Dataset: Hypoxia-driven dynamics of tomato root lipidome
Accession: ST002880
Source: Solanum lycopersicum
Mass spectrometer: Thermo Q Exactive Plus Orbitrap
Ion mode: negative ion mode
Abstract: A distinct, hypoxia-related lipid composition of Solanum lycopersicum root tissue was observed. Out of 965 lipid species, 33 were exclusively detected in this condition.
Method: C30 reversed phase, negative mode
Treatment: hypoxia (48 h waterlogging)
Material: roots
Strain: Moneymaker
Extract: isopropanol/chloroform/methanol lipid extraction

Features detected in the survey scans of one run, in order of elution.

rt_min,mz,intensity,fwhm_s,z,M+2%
19.43,868.6076,6.1e4,11,-,-
19.46,854.5920,4.0e5,13,1,18
19.46,874.6636,2.2e5,16,1,24
19.46,115.9598,1.2e5,46,-,-
19.49,130.9278,3.1e5,27,-,-
19.49,134.9206,2.0e5,69,-,-
19.49,158.9689,1.3e5,22,-,-
19.49,116.9232,1.0e5,19,-,-
19.49,112.9976,9.5e4,27,-,-
19.49,150.0009,7.1e4,120,-,-
19.49,144.9792,6.2e4,35,-,-
19.49,193.9308,5.5e4,19,-,-
19.57,884.6390,4.0e5,11,1,13
19.57,652.5873,1.1e5,10,1,-
19.60,112.9977,9.8e4,11,-,-
19.60,798.5200,5.7e4,10,-,-
19.68,945.5158,5.4e4,10,-,-
19.70,112.9804,1.9e5,42,-,-
19.70,158.8921,6.7e4,62,-,-
19.75,117.9178,5.1e5,14,-,-
19.75,112.9804,2.0e5,54,-,-
19.75,158.9689,1.4e5,26,-,-
19.75,116.9237,9.2e4,10,-,-
19.81,138.0185,2.8e5,280,-,-
19.81,872.6391,2.4e5,11,1,-
19.81,577.4995,6.6e4,18,-,-
19.84,116.9237,8.9e4,32,-,-
19.86,851.6049,3.0e5,11,1,22
19.86,856.6525,1.2e5,11,1,-
19.86,483.1960,8.4e4,58,-,-
19.89,115.9159,1.3e5,26,-,-
19.89,112.9977,8.1e4,13,-,-
19.91,112.9461,1.7e5,30,-,-
19.91,115.9154,1.3e5,72,-,-
19.97,112.9449,1.9e5,35,-,-
19.97,975.6702,1.1e5,11,1,-
19.97,242.9057,6.5e4,24,-,-
19.97,858.6679,6.3e4,8,-,-
20.00,330.8571,1.3e5,40,-,-
20.00,189.8883,7.7e4,135,-,-
20.00,246.8237,5.9e4,34,-,-
20.00,251.8854,5.5e4,29,-,-
20.00,236.9301,5.4e4,16,-,-
20.02,784.5868,3.6e5,10,1,-
20.02,119.9334,6.2e4,13,-,-
20.05,998.7222,2.4e5,11,1,-
20.05,112.9883,2.2e5,373,-,-
20.05,158.8921,8.0e4,11,-,-
20.07,112.9809,1.6e5,19,-,-
20.07,113.0240,1.5e5,42,-,-
20.10,723.5786,5.3e4,11,-,-
20.13,116.9690,5.9e4,37,-,-
20.13,645.1816,5.4e4,27,-,-
20.15,643.1789,2.8e5,45,-,-
20.21,144.9175,5.3e4,14,-,-
20.24,336.8559,2.1e5,114,-,-
20.24,334.8548,1.6e5,50,-,-
20.24,195.0329,5.3e4,45,-,-
20.26,142.9279,5.7e5,27,-,-
20.26,117.9178,5.4e5,30,-,-
20.26,190.8876,1.9e5,202,-,-
20.26,210.9160,1.5e5,91,-,-
20.26,332.8268,1.3e5,35,-,-
20.26,144.9587,9.6e4,133,-,-
20.26,334.8239,5.9e4,42,-,-
20.26,228.8536,5.8e4,43,-,-
20.29,118.9352,2.0e5,237,-,-
20.29,860.6392,1.4e5,10,1,-
20.29,322.7979,7.2e4,27,-,-
20.29,856.6517,7.1e4,14,-,-
20.29,331.8288,6.6e4,32,-,-
20.31,134.9206,2.1e5,37,-,-
20.31,115.9249,7.6e4,75,-,-
20.31,144.9791,6.3e4,56,-,-
20.34,712.6105,1.6e5,11,1,-
20.34,156.8939,1.4e5,141,-,-
20.34,159.0387,1.1e5,21,-,-
20.34,112.9977,8.6e4,18,-,-
20.34,158.8922,8.2e4,21,-,-
20.37,780.5974,1.1e5,10,1,-
20.37,826.5883,1.1e5,11,1,-
20.37,210.8482,5.3e4,24,-,-
20.40,100.9246,5.2e5,74,-,-
20.40,213.9102,2.6e5,215,-,-
20.40,221.8784,1.7e5,279,-,-
20.40,144.9283,8.5e4,58,-,-
20.40,280.8985,5.4e4,42,-,-
20.40,288.8652,5.3e4,16,-,-
20.40,161.9176,5.2e4,93,-,-
20.42,134.9206,2.2e5,30,-,-
20.42,102.9306,1.9e5,187,-,-
20.42,228.9055,1.9e5,50,-,-
20.42,128.9273,1.7e5,43,-,-
20.42,157.9000,1.6e5,78,-,-
20.42,145.9256,1.6e5,234,-,-
20.42,116.9237,1.5e5,26,-,-
20.42,101.9227,1.5e5,135,-,-
20.42,188.8871,1.2e5,203,-,-
20.42,135.8936,1.0e5,61,-,-
20.42,146.9380,9.5e4,66,-,-
20.45,117.9178,5.9e5,11,-,-
20.45,222.8778,4.4e5,200,-,-
20.45,220.8771,3.0e5,305,-,-
20.45,131.9145,2.8e5,240,1,-
20.45,115.9153,1.6e5,19,-,-
20.45,158.9677,1.5e5,112,-,-
20.45,187.8881,1.4e5,63,-,-
20.45,856.6075,1.3e5,16,1,-
20.45,115.8785,1.3e5,26,-,-
20.45,371.2241,1.2e5,194,-,-
20.45,144.9163,8.2e4,50,-,-
20.45,826.6333,7.9e4,10,1,-
20.45,212.8491,7.7e4,26,-,-
20.45,142.9795,5.3e4,58,-,-
20.48,750.5871,5.9e5,8,1,15
20.48,189.9204,4.8e5,269,-,-
20.48,160.9174,3.4e5,91,-,-
20.48,219.8783,2.8e5,197,-,-
20.48,224.8799,2.0e5,172,-,-
20.48,218.8775,1.7e5,157,-,-
20.48,116.9316,9.9e4,58,-,-
20.48,636.5918,8.5e4,6,-,-
20.48,209.8494,6.7e4,59,-,-
20.48,957.6695,5.6e4,16,-,-
20.50,118.9255,4.2e5,200,-,-
20.50,130.9278,3.8e5,61,-,-
20.50,890.6852,2.2e5,16,1,-
20.50,115.9154,1.5e5,40,-,-
20.50,116.9677,9.1e4,19,-,-
20.56,113.0237,1.1e5,10,-,-
20.58,868.6078,5.0e5,14,1,-
20.58,407.1688,1.3e5,16,1,-
20.58,115.8797,1.1e5,19,-,-
20.58,158.9109,9.1e4,18,-,-
20.61,176.9125,3.8e5,6,-,-
20.61,112.9805,2.2e5,24,-,-
20.61,737.5941,1.4e5,11,-,-
20.61,700.6107,9.9e4,8,1,-
20.61,814.5875,8.1e4,10,1,-
20.61,768.5973,5.9e4,6,-,-
20.64,117.9178,5.4e5,26,-,-
20.64,100.9245,4.3e5,6,1,-
20.64,783.6000,9.5e4,10,1,-
20.64,956.6654,7.6e4,18,-,-
20.64,842.6724,7.5e4,14,1,-
20.66,239.0596,1.5e5,10,-,-
20.66,165.0400,1.3e5,11,-,-
20.66,115.9599,1.1e5,22,-,-
20.66,159.0395,1.1e5,22,-,-
20.66,112.9978,8.1e4,26,-,-
20.66,116.9682,7.5e4,22,-,-
20.66,223.0280,6.1e4,10,-,-
20.66,144.9165,6.0e4,18,-,-
20.66,144.9791,5.9e4,32,-,-
20.69,879.6360,1.5e5,11,1,31
20.69,313.0787,1.0e5,11,-,-
20.69,193.0864,5.5e4,98,-,-
20.72,898.6545,1.3e5,13,1,-
20.72,116.9315,6.2e4,18,-,-
20.72,158.9836,5.5e4,21,-,-
20.74,853.6198,7.8e4,10,1,-
20.74,763.6100,6.8e4,10,-,-
20.77,138.0185,2.9e5,83,-,-
20.77,870.6216,2.0e5,11,1,-
20.77,193.9309,5.2e4,24,-,-
20.80,712.6099,1.3e5,10,1,-
20.80,826.5879,1.1e5,10,1,-
20.80,780.5976,1.1e5,10,1,-
20.82,206.8827,7.7e4,19,-,-
20.82,144.9284,5.9e4,22,-,-
20.85,113.0230,2.8e5,21,-,-
20.85,159.8929,1.5e5,200,-,-
20.88,772.5866,1.4e5,10,1,-
20.88,186.8873,7.7e4,106,-,-
20.88,204.8820,5.9e4,53,-,-
20.90,112.9802,2.1e5,50,-,-
20.90,182.9879,1.5e5,983,-,-
20.93,810.6015,1.2e5,10,1,-
20.93,299.9193,5.6e4,51,-,-
20.96,551.1990,2.1e5,37,1,-
20.96,112.9458,1.8e5,10,-,-
20.96,763.6100,7.6e4,11,-,-
20.98,248.9603,1.0e5,40,-,-
21.01,112.9977,9.9e4,19,-,-
21.01,882.6139,6.3e4,16,1,-
21.04,768.6366,1.2e5,16,1,-
21.04,332.8267,1.1e5,42,-,-
21.06,113.0237,2.9e5,13,-,-
21.09,129.0181,2.4e5,469,-,-
21.09,162.8925,2.1e5,200,1,-
21.09,527.4472,1.9e5,10,1,-
21.09,437.2059,1.8e5,82,1,-
21.09,867.6354,1.2e5,8,1,-
21.09,986.6607,5.2e4,10,1,-
21.12,134.8934,5.6e5,10,-,-
21.12,872.6835,3.5e5,10,1,18
21.12,112.9450,1.9e5,24,-,-
21.12,115.9151,1.1e5,22,-,-
21.12,116.8859,6.6e4,34,-,-
21.12,144.8654,6.3e4,32,-,-
